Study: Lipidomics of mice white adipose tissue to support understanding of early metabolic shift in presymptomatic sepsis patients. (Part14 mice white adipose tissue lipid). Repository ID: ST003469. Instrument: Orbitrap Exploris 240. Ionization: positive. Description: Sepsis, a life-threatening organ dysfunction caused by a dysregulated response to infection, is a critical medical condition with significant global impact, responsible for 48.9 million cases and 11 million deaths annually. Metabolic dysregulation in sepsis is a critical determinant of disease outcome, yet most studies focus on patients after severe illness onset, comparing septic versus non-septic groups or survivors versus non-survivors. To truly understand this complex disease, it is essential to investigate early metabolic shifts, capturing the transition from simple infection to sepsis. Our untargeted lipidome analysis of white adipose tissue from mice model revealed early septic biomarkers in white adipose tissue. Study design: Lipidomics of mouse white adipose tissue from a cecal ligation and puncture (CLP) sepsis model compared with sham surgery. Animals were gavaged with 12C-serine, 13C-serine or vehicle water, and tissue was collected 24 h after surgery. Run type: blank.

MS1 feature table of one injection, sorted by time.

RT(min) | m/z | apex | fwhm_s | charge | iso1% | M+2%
19.45 | 695.519 | 5.8e4 | 7 | - | - | -
19.46 | 840.624 | 1.0e5 | 44 | - | - | -
19.46 | 914.347 | 7.7e4 | 33 | - | - | -
19.46 | 298.347 | 5.8e4 | 17 | - | - | -
19.46 | 587.868 | 5.5e4 | 9 | - | - | -
19.46 | 760.057 | 5.2e4 | 5 | - | - | -
19.47 | 723.582 | 6.0e4 | 5 | - | - | -
19.47 | 833.240 | 5.7e4 | 5 | - | - | -
19.48 | 895.000 | 9.9e4 | 65 | - | - | -
19.48 | 835.619 | 9.7e4 | 11 | - | - | -
19.48 | 659.481 | 6.3e4 | 23 | - | - | -
19.48 | 628.464 | 6.3e4 | 12 | - | - | -
19.48 | 658.476 | 5.4e4 | 6 | - | - | -
19.50 | 757.556 | 9.2e4 | 15 | - | - | -
19.50 | 615.455 | 7.8e4 | 17 | - | - | -
19.50 | 1048.803 | 7.7e4 | 7 | - | - | -
19.50 | 776.573 | 7.0e4 | 38 | - | - | -
19.50 | 743.546 | 6.7e4 | 16 | - | - | -
19.50 | 804.085 | 6.5e4 | 7 | - | - | -
19.50 | 447.118 | 6.5e4 | 130 | - | - | -
19.50 | 788.681 | 5.7e4 | 17 | - | - | -
19.50 | 1100.813 | 5.5e4 | 7 | - | - | -
19.51 | 450.415 | 1.0e5 | 219 | - | - | -
19.51 | 624.138 | 8.8e4 | 28 | - | - | -
19.51 | 795.585 | 6.8e4 | 5 | - | - | -
19.51 | 848.629 | 6.1e4 | 11 | - | - | -
19.51 | 369.429 | 5.0e4 | 12 | - | - | -
19.53 | 753.561 | 8.9e4 | 57 | - | - | -
19.53 | 333.300 | 5.8e4 | 51 | - | - | -
19.53 | 690.269 | 5.6e4 | 5 | - | - | -
19.53 | 485.388 | 5.2e4 | 5 | - | - | -
19.53 | 1159.356 | 5.0e4 | 9 | - | - | -
19.54 | 782.582 | 9.8e4 | 18 | - | - | -
19.54 | 751.557 | 9.0e4 | 7 | - | - | -
19.54 | 607.959 | 6.9e4 | 28 | - | - | -
19.54 | 740.884 | 5.8e4 | 14 | - | - | -
19.54 | 436.261 | 5.6e4 | 12 | - | - | -
19.54 | 1063.786 | 5.4e4 | 10 | - | - | -
19.55 | 402.358 | 5.1e4 | 24 | - | - | -
19.56 | 869.647 | 1.0e5 | 89 | - | - | -
19.56 | 746.045 | 6.6e4 | 5 | - | - | -
19.56 | 604.456 | 6.4e4 | 5 | - | - | -
19.56 | 631.393 | 6.0e4 | 31 | - | - | -
19.56 | 875.986 | 5.9e4 | 7 | - | - | -
19.56 | 691.507 | 5.8e4 | 7 | - | - | -
19.56 | 656.494 | 5.6e4 | 12 | - | - | -
19.57 | 927.688 | 7.8e4 | 33 | - | - | -
19.57 | 914.680 | 7.1e4 | 11 | - | - | -
19.57 | 565.855 | 6.3e4 | 37 | - | - | -
19.57 | 469.296 | 6.2e4 | 16 | - | - | -
19.57 | 298.082 | 5.9e4 | 14 | - | - | -
19.57 | 541.450 | 5.6e4 | 15 | - | - | -
19.57 | 663.167 | 5.6e4 | 11 | - | - | -
19.57 | 892.299 | 5.4e4 | 5 | - | - | -
19.58 | 811.604 | 8.6e4 | 58 | - | - | -
19.58 | 775.566 | 6.9e4 | 5 | - | - | -
19.58 | 890.649 | 6.9e4 | 12 | - | - | -
19.58 | 769.898 | 6.2e4 | 5 | - | - | -
19.58 | 823.604 | 6.0e4 | 3 | - | - | -
19.58 | 705.521 | 5.9e4 | 5 | - | - | -
19.58 | 821.601 | 5.9e4 | 9 | - | - | -
19.58 | 557.348 | 5.0e4 | 13 | - | - | -
19.59 | 728.535 | 9.8e4 | 7 | - | - | -
19.59 | 905.659 | 7.4e4 | 7 | - | - | -
19.59 | 836.218 | 6.3e4 | 4 | - | - | -
19.61 | 832.607 | 9.3e4 | 42 | - | - | -
19.61 | 861.632 | 6.7e4 | 5 | - | - | -
19.61 | 220.003 | 5.6e4 | 16 | - | - | -
19.61 | 686.203 | 5.3e4 | 5 | - | - | -
19.61 | 551.345 | 5.1e4 | 4 | - | - | -
19.62 | 837.291 | 1.0e5 | 45 | - | - | -
19.62 | 748.050 | 9.0e4 | 9 | - | - | -
19.62 | 767.562 | 8.3e4 | 18 | - | - | -
19.62 | 801.588 | 7.4e4 | 25 | - | - | -
19.62 | 719.535 | 6.2e4 | 5 | - | - | -
19.62 | 732.447 | 6.1e4 | 9 | - | - | -
19.62 | 237.083 | 6.0e4 | 28 | - | - | -
19.62 | 895.335 | 5.9e4 | 14 | - | - | -
19.62 | 933.693 | 5.3e4 | 7 | - | - | -
19.65 | 723.582 | 6.0e4 | 11 | - | - | -
19.65 | 543.842 | 5.9e4 | 25 | - | - | -
19.65 | 983.715 | 5.1e4 | 3 | - | - | -
19.65 | 300.202 | 5.1e4 | 7 | - | - | -
19.66 | 628.464 | 6.1e4 | 18 | - | - | -
19.66 | 765.062 | 5.5e4 | 6 | - | - | -
19.66 | 825.604 | 5.0e4 | 7 | - | - | -
19.67 | 623.804 | 9.4e4 | 74 | - | - | -
19.67 | 847.619 | 8.7e4 | 30 | - | - | -
19.67 | 775.690 | 7.3e4 | 16 | - | - | -
19.67 | 604.790 | 7.0e4 | 22 | - | - | -
19.67 | 855.971 | 6.6e4 | 10 | - | - | -
19.67 | 691.506 | 5.6e4 | 7 | - | - | -
19.67 | 703.508 | 5.5e4 | 4 | - | - | -
19.67 | 379.917 | 5.1e4 | 7 | - | - | -
19.67 | 774.901 | 5.1e4 | 5 | - | - | -
19.68 | 714.529 | 7.3e4 | 6 | - | - | -
19.68 | 743.545 | 6.7e4 | 7 | - | - | -
19.68 | 894.661 | 6.6e4 | 3 | - | - | -
19.68 | 1041.634 | 5.7e4 | 9 | - | - | -
19.68 | 568.348 | 5.5e4 | 30 | - | - | -
19.68 | 1068.646 | 5.4e4 | 6 | - | - | -
19.69 | 834.223 | 7.9e4 | 53 | - | - | -
19.69 | 856.636 | 7.4e4 | 12 | - | - | -
19.69 | 952.702 | 6.7e4 | 5 | 3 | 106 | -
19.69 | 953.581 | 5.3e4 | 24 | - | - | -
19.70 | 1101.315 | 8.2e4 | 72 | - | - | -
19.70 | 742.674 | 6.4e4 | 7 | - | - | -
19.71 | 985.730 | 9.1e4 | 16 | - | - | -
19.71 | 786.577 | 7.7e4 | 20 | - | - | -
19.71 | 403.353 | 6.1e4 | 56 | - | - | -
19.71 | 652.411 | 5.6e4 | 6 | - | - | -
19.71 | 571.430 | 5.6e4 | 12 | - | - | -
19.72 | 772.569 | 9.4e4 | 8 | - | - | -
19.72 | 803.590 | 8.5e4 | 5 | 2 | 75 | -
19.72 | 1043.774 | 7.8e4 | 22 | - | - | -
19.72 | 746.561 | 7.7e4 | 89 | - | - | -
19.72 | 978.762 | 6.5e4 | 33 | - | - | -
19.72 | 920.557 | 5.2e4 | 15 | - | - | -
19.72 | 609.882 | 5.1e4 | 5 | - | - | -
19.72 | 205.086 | 5.0e4 | 18 | - | - | -
19.73 | 796.085 | 5.5e4 | 7 | - | - | -
19.73 | 491.309 | 5.5e4 | 9 | - | - | -
19.73 | 794.081 | 5.3e4 | 9 | - | - | -
19.74 | 927.688 | 8.5e4 | 48 | - | - | -
19.74 | 779.237 | 6.5e4 | 3 | 3 | 139 | -
19.74 | 981.597 | 6.4e4 | 63 | - | - | -
19.74 | 767.230 | 5.8e4 | 5 | - | - | -
19.74 | 520.436 | 5.4e4 | 8 | - | - | -
19.75 | 735.537 | 7.2e4 | 9 | - | - | -
19.75 | 695.521 | 5.9e4 | 12 | - | - | -
19.75 | 584.358 | 5.8e4 | 16 | - | - | -
19.75 | 859.630 | 5.7e4 | 7 | - | - | -
19.75 | 225.043 | 5.6e4 | 12 | - | - | -
19.77 | 894.999 | 8.2e4 | 20 | - | - | -
19.77 | 674.505 | 6.3e4 | 20 | - | - | -
19.77 | 933.693 | 6.1e4 | 7 | - | - | -
19.77 | 741.546 | 6.1e4 | 14 | - | - | -
19.77 | 603.453 | 5.2e4 | 4 | - | - | -
19.78 | 909.555 | 6.1e4 | 6 | - | - | -
19.78 | 565.855 | 5.8e4 | 10 | - | - | -
19.79 | 833.606 | 6.1e4 | 9 | - | - | -
19.80 | 779.249 | 9.2e4 | 9 | - | - | -
19.80 | 1100.813 | 6.9e4 | 22 | - | - | -
19.80 | 665.461 | 5.9e4 | 11 | - | - | -
19.80 | 1008.730 | 5.4e4 | 7 | - | - | -
19.80 | 1010.746 | 5.4e4 | 3 | - | - | -
19.81 | 848.627 | 6.4e4 | 12 | - | - | -
19.81 | 585.443 | 6.2e4 | 8 | - | - | -
19.81 | 734.530 | 5.5e4 | 5 | - | - | -
19.81 | 553.408 | 5.0e4 | 14 | - | - | -
19.82 | 834.616 | 7.1e4 | 24 | - | - | -
19.82 | 604.456 | 6.8e4 | 18 | - | - | -
19.83 | 609.381 | 9.3e4 | 66 | - | - | -
19.83 | 543.842 | 7.9e4 | 12 | - | - | -
19.83 | 436.261 | 6.0e4 | 20 | - | - | -
19.83 | 1158.854 | 5.8e4 | 9 | 2 | 138 | -
19.83 | 535.335 | 5.4e4 | 6 | - | - | -
19.83 | 830.609 | 5.4e4 | 5 | - | - | -
19.83 | 516.374 | 5.3e4 | 18 | - | - | -
19.84 | 681.845 | 1.1e5 | 32 | - | - | -
19.84 | 540.411 | 7.9e4 | 145 | - | - | -
19.84 | 498.452 | 6.6e4 | 42 | - | - | -
19.84 | 934.029 | 6.2e4 | 9 | - | - | -
19.84 | 820.277 | 5.0e4 | 15 | - | - | -
19.85 | 836.958 | 9.9e4 | 33 | - | - | -
19.85 | 721.207 | 9.5e4 | 65 | - | - | -
19.85 | 840.625 | 7.7e4 | 65 | - | - | -
19.85 | 759.673 | 7.6e4 | 11 | - | - | -
19.85 | 1048.803 | 6.4e4 | 31 | - | - | -
19.85 | 413.885 | 5.8e4 | 14 | - | - | -
19.85 | 256.300 | 5.7e4 | 67 | - | - | -
19.85 | 281.052 | 5.3e4 | 12 | - | - | -
19.85 | 769.898 | 5.2e4 | 15 | - | - | -
19.86 | 856.637 | 1.0e5 | 20 | - | - | -
19.86 | 805.493 | 1.0e5 | 182 | - | - | -
19.86 | 615.454 | 7.3e4 | 11 | - | - | -
19.86 | 565.855 | 7.1e4 | 7 | - | - | -
19.86 | 521.829 | 6.7e4 | 16 | - | - | -
19.86 | 809.590 | 5.3e4 | 3 | - | - | -
19.86 | 705.522 | 5.3e4 | 9 | - | - | -
19.86 | 480.158 | 5.2e4 | 5 | - | - | -
19.88 | 682.512 | 6.8e4 | 15 | - | - | -
19.88 | 855.971 | 6.3e4 | 5 | - | - | -
19.88 | 862.625 | 5.9e4 | 7 | - | - | -
19.88 | 508.457 | 5.1e4 | 39 | - | - | -
19.88 | 1063.785 | 5.0e4 | 15 | - | - | -
19.89 | 892.298 | 6.2e4 | 17 | - | - | -
19.89 | 601.472 | 5.3e4 | 26 | - | - | -
19.89 | 587.868 | 5.3e4 | 11 | - | - | -
19.90 | 672.491 | 9.6e4 | 178 | 1 | 61 | -
19.90 | 817.944 | 8.9e4 | 46 | - | - | -
19.90 | 956.708 | 6.0e4 | 33 | - | - | -
19.91 | 972.389 | 7.5e4 | 6 | - | - | -
19.91 | 453.344 | 7.1e4 | 55 | - | - | -
19.91 | 285.928 | 6.1e4 | 98 | - | - | -
19.92 | 1043.772 | 7.0e4 | 7 | - | - | -
19.92 | 991.735 | 6.1e4 | 12 | - | - | -
19.92 | 726.532 | 6.0e4 | 5 | - | - | -
19.92 | 304.896 | 5.3e4 | 7 | - | - | -
19.93 | 406.389 | 5.5e4 | 6 | - | - | -
19.94 | 663.166 | 6.6e4 | 7 | - | - | -
19.94 | 513.322 | 6.2e4 | 13 | - | - | -
19.94 | 742.673 | 5.1e4 | 11 | - | - | -
19.95 | 413.266 | 6.0e4 | 20 | - | - | -
19.96 | 796.085 | 8.0e4 | 4 | - | - | -
19.96 | 855.971 | 6.5e4 | 10 | - | - | -
19.96 | 1101.814 | 5.7e4 | 7 | - | - | -
19.97 | 237.083 | 5.4e4 | 14 | - | - | -
19.97 | 754.554 | 5.3e4 | 6 | - | - | -
19.99 | 779.240 | 1.0e5 | 16 | - | - | -
19.99 | 791.589 | 1.0e5 | 20 | - | - | -
19.99 | 740.882 | 7.0e4 | 12 | - | - | -
19.99 | 743.546 | 6.9e4 | 14 | - | - | -
19.99 | 1159.857 | 5.5e4 | 5 | - | - | -
19.99 | 638.270 | 5.0e4 | 7 | - | - | -
20.00 | 796.582 | 9.0e4 | 12 | - | - | -
20.01 | 402.358 | 5.7e4 | 4 | - | - | -
20.01 | 342.191 | 5.1e4 | 22 | - | - | -
20.02 | 636.479 | 1.0e5 | 25 | - | - | -
20.02 | 659.481 | 7.0e4 | 37 | - | - | -
20.02 | 675.507 | 6.9e4 | 11 | - | - | -
20.02 | 767.561 | 6.4e4 | 9 | - | - | -
20.03 | 933.694 | 8.8e4 | 65 | - | - | -
20.03 | 604.456 | 6.8e4 | 5 | - | - | -
20.03 | 801.590 | 6.5e4 | 3 | - | - | -
20.03 | 365.105 | 5.9e4 | 7 | - | - | -
20.03 | 665.460 | 5.7e4 | 6 | - | - | -
20.03 | 981.596 | 5.0e4 | 9 | - | - | -
20.04 | 777.576 | 9.9e4 | 66 | - | - | -
20.04 | 794.583 | 7.0e4 | 8 | - | - | -
20.04 | 584.438 | 6.8e4 | 81 | - | - | -
20.04 | 285.154 | 6.0e4 | 11 | - | - | -
20.04 | 477.302 | 5.9e4 | 12 | - | - | -
20.04 | 631.193 | 5.6e4 | 5 | - | - | -
20.04 | 890.651 | 5.2e4 | 7 | - | - | -
20.04 | 239.103 | 5.0e4 | 11 | - | - | -
20.05 | 748.544 | 1.2e5 | 51 | - | - | -
20.06 | 535.335 | 7.0e4 | 11 | - | - | -
20.06 | 780.572 | 7.0e4 | 7 | - | - | -
20.06 | 734.528 | 6.5e4 | 5 | - | - | -
20.06 | 369.429 | 5.8e4 | 51 | - | - | -
20.06 | 732.446 | 5.7e4 | 34 | - | - | -
20.06 | 653.408 | 5.4e4 | 24 | - | - | -
20.06 | 1080.796 | 5.4e4 | 12 | - | - | -
20.07 | 781.583 | 1.6e5 | 35 | - | - | -
20.07 | 687.507 | 9.8e4 | 16 | - | - | -
20.07 | 646.474 | 9.3e4 | 83 | - | - | -
20.07 | 776.573 | 9.1e4 | 28 | - | - | -
20.07 | 788.577 | 9.0e4 | 32 | - | - | -
20.07 | 1014.752 | 8.1e4 | 35 | - | - | -
20.07 | 825.603 | 7.0e4 | 6 | - | - | -
20.07 | 363.944 | 6.3e4 | 54 | - | - | -
20.07 | 389.112 | 5.3e4 | 16 | - | - | -
20.08 | 762.561 | 1.1e5 | 31 | 2 | 48 | -
20.08 | 836.622 | 8.8e4 | 11 | - | - | -
20.08 | 695.522 | 8.1e4 | 24 | - | - | -
20.08 | 759.672 | 7.4e4 | 5 | - | - | -
20.08 | 803.590 | 7.3e4 | 11 | - | - | -
20.08 | 835.222 | 7.3e4 | 35 | - | - | -
20.08 | 537.167 | 7.1e4 | 18 | - | - | -
20.08 | 595.372 | 5.6e4 | 12 | - | - | -
20.08 | 603.453 | 5.6e4 | 7 | - | - | -
20.08 | 894.664 | 5.2e4 | 6 | - | - | -
20.08 | 521.830 | 4.9e4 | 6 | - | - | -
20.09 | 447.904 | 1.0e5 | 88 | - | - | -
20.09 | 321.264 | 5.9e4 | 30 | - | - | -
20.09 | 953.581 | 5.5e4 | 10 | - | - | -
20.09 | 905.659 | 5.3e4 | 9 | - | - | -
20.11 | 875.986 | 6.8e4 | 22 | - | - | -
20.11 | 914.348 | 6.7e4 | 9 | - | - | -
20.11 | 385.179 | 6.0e4 | 39 | - | - | -
20.11 | 746.045 | 5.5e4 | 4 | - | - | -
20.11 | 719.530 | 5.3e4 | 5 | - | - | -
20.12 | 834.618 | 8.6e4 | 3 | - | - | -
20.12 | 991.735 | 7.0e4 | 10 | - | - | -
20.12 | 613.165 | 6.2e4 | 3 | - | - | -
20.12 | 953.042 | 5.7e4 | 7 | - | - | -
20.12 | 731.203 | 5.5e4 | 9 | - | - | -
20.13 | 413.266 | 6.6e4 | 53 | - | - | -
20.13 | 895.335 | 6.6e4 | 20 | - | - | -
20.13 | 833.605 | 6.1e4 | 19 | - | - | -
20.13 | 406.389 | 5.0e4 | 12 | - | - | -
20.14 | 797.929 | 9.1e4 | 24 | - | - | -
20.14 | 1042.772 | 8.6e4 | 58 | - | - | -
20.14 | 746.561 | 7.5e4 | 54 | - | - | -
20.14 | 793.580 | 7.2e4 | 3 | - | - | -
20.14 | 848.631 | 7.1e4 | 5 | - | - | -
20.14 | 285.154 | 7.0e4 | 54 | - | - | -
20.14 | 436.261 | 6.4e4 | 59 | - | - | -
20.14 | 792.575 | 5.9e4 | 8 | - | - | -
20.14 | 1063.785 | 5.4e4 | 27 | - | - | -
20.14 | 779.577 | 5.3e4 | 5 | - | - | -
20.15 | 775.564 | 9.1e4 | 32 | - | - | -
20.15 | 768.563 | 7.3e4 | 5 | - | - | -
20.15 | 663.166 | 7.0e4 | 9 | - | - | -
20.15 | 718.532 | 6.9e4 | 5 | - | - | -
20.15 | 762.181 | 5.8e4 | 20 | - | - | -
20.15 | 717.523 | 5.1e4 | 7 | - | - | -
20.16 | 920.558 | 6.6e4 | 12 | - | - | -
20.16 | 656.494 | 6.6e4 | 9 | - | - | -
20.16 | 447.118 | 6.0e4 | 7 | - | - | -
20.16 | 742.674 | 5.7e4 | 8 | - | - | -
20.16 | 573.359 | 5.4e4 | 14 | - | - | -
20.16 | 701.410 | 5.3e4 | 5 | - | - | -
20.17 | 760.548 | 1.0e5 | 58 | - | - | -
20.17 | 798.929 | 6.5e4 | 6 | - | - | -
20.17 | 983.717 | 5.7e4 | 3 | - | - | -
20.17 | 587.868 | 5.5e4 | 11 | - | - | -
20.17 | 906.668 | 5.5e4 | 9 | - | - | -
20.17 | 304.896 | 5.0e4 | 5 | - | - | -
20.18 | 811.604 | 1.0e5 | 36 | - | - | -
20.18 | 604.791 | 9.0e4 | 12 | - | - | -
20.18 | 615.454 | 6.6e4 | 14 | - | - | -
20.18 | 865.529 | 5.7e4 | 18 | - | - | -
20.19 | 952.701 | 8.0e4 | 7 | - | - | -
20.19 | 775.690 | 7.0e4 | 22 | - | - | -
20.19 | 909.555 | 6.5e4 | 33 | - | - | -
20.19 | 568.348 | 5.7e4 | 9 | - | - | -
20.20 | 803.590 | 8.7e4 | 14 | - | - | -
20.20 | 875.319 | 7.4e4 | 11 | - | - | -
20.20 | 510.400 | 6.9e4 | 68 | - | - | -
20.20 | 767.562 | 6.8e4 | 6 | - | - | -
20.20 | 379.917 | 5.5e4 | 22 | - | - | -
20.20 | 571.430 | 5.1e4 | 7 | - | - | -
20.20 | 529.415 | 5.0e4 | 15 | - | - | -
20.21 | 799.588 | 6.8e4 | 10 | - | - | -
20.21 | 796.581 | 5.7e4 | 4 | - | - | -
20.23 | 765.575 | 1.1e5 | 95 | - | - | -
20.23 | 733.548 | 9.1e4 | 43 | - | - | -
20.23 | 894.663 | 8.3e4 | 12 | - | - | -
20.23 | 735.538 | 5.7e4 | 7 | - | - | -
20.23 | 965.712 | 5.3e4 | 4 | - | - | -
20.23 | 837.622 | 5.0e4 | 10 | - | - | -
20.24 | 690.500 | 9.2e4 | 55 | - | - | -
20.24 | 757.555 | 7.7e4 | 6 | - | - | -
20.24 | 813.594 | 5.4e4 | 4 | - | - | -
20.25 | 311.930 | 8.4e4 | 231 | - | - | -
20.25 | 1043.772 | 8.2e4 | 16 | - | - | -
20.25 | 298.347 | 5.4e4 | 9 | - | - | -
20.25 | 631.194 | 5.0e4 | 5 | - | - | -
20.26 | 820.500 | 8.9e4 | 278 | - | - | -
20.26 | 830.608 | 7.6e4 | 5 | - | - | -
20.26 | 895.000 | 7.3e4 | 19 | - | - | -
20.26 | 447.346 | 6.9e4 | 166 | - | - | -
20.26 | 759.673 | 6.8e4 | 13 | - | - | -
20.26 | 477.302 | 6.2e4 | 16 | - | - | -
20.26 | 674.504 | 6.1e4 | 5 | - | - | -
20.26 | 298.082 | 5.2e4 | 13 | - | - | -
20.27 | 847.619 | 6.8e4 | 19 | - | - | -
20.27 | 750.219 | 5.8e4 | 3 | - | - | -
20.27 | 553.408 | 5.7e4 | 11 | - | - | -
20.27 | 780.572 | 5.3e4 | 5 | - | - | -
20.27 | 516.374 | 5.1e4 | 8 | - | - | -
20.28 | 245.100 | 1.5e5 | 265 | - | - | -
20.28 | 743.545 | 1.1e5 | 9 | - | - | -
20.28 | 817.276 | 1.1e5 | 14 | - | - | -
20.28 | 585.443 | 8.0e4 | 17 | - | - | -
20.28 | 557.445 | 7.8e4 | 42 | - | - | -
20.28 | 631.393 | 7.6e4 | 12 | - | - | -
20.28 | 578.437 | 7.5e4 | 76 | - | - | -
20.28 | 469.393 | 7.3e4 | 26 | - | - | -
20.28 | 1071.793 | 6.9e4 | 28 | - | - | -
20.28 | 879.645 | 6.2e4 | 7 | - | - | -
20.28 | 505.863 | 5.5e4 | 11 | - | - | -
20.28 | 497.424 | 5.4e4 | 75 | - | - | -
20.28 | 761.222 | 5.4e4 | 3 | - | - | -
20.28 | 607.960 | 5.2e4 | 16 | - | - | -
20.28 | 342.192 | 5.0e4 | 9 | - | - | -
20.28 | 953.375 | 4.9e4 | 7 | - | - | -
20.29 | 985.231 | 1.1e5 | 124 | - | - | -
20.29 | 914.347 | 8.2e4 | 27 | - | - | -
20.29 | 820.603 | 7.5e4 | 20 | - | - | -
20.29 | 956.709 | 6.9e4 | 10 | - | - | -
20.29 | 559.425 | 6.7e4 | 9 | - | - | -
20.29 | 788.684 | 6.2e4 | 5 | - | - | -
20.29 | 1101.814 | 6.2e4 | 10 | - | - | -
20.29 | 521.829 | 6.0e4 | 9 | - | - | -
20.29 | 691.507 | 5.9e4 | 14 | - | - | -
20.29 | 686.203 | 5.3e4 | 24 | - | - | -
20.31 | 718.529 | 7.6e4 | 12 | - | - | -
20.31 | 380.337 | 7.1e4 | 89 | - | - | -
20.31 | 590.551 | 6.4e4 | 40 | - | - | -
20.31 | 498.452 | 5.6e4 | 16 | - | - | -
20.31 | 488.301 | 5.4e4 | 37 | - | - | -
20.31 | 639.660 | 5.0e4 | 6 | - | - | -
20.32 | 734.527 | 6.1e4 | 11 | - | - | -
20.32 | 587.869 | 6.0e4 | 6 | - | - | -
20.32 | 864.637 | 5.7e4 | 5 | - | - | -
20.34 | 533.280 | 1.5e5 | 306 | - | - | -
20.34 | 499.314 | 9.9e4 | 28 | - | - | -
20.34 | 782.582 | 8.7e4 | 53 | - | - | -
20.34 | 776.573 | 8.6e4 | 10 | - | - | -
20.34 | 767.563 | 6.9e4 | 5 | - | - | -
20.34 | 723.582 | 5.3e4 | 11 | - | - | -
20.35 | 557.348 | 7.7e4 | 37 | - | - | -
20.35 | 701.860 | 6.7e4 | 6 | - | - | -
20.35 | 820.277 | 5.9e4 | 11 | - | - | -
20.36 | 453.344 | 6.8e4 | 36 | - | - | -
20.36 | 571.429 | 6.7e4 | 9 | - | - | -
20.36 | 819.279 | 6.6e4 | 19 | - | - | -
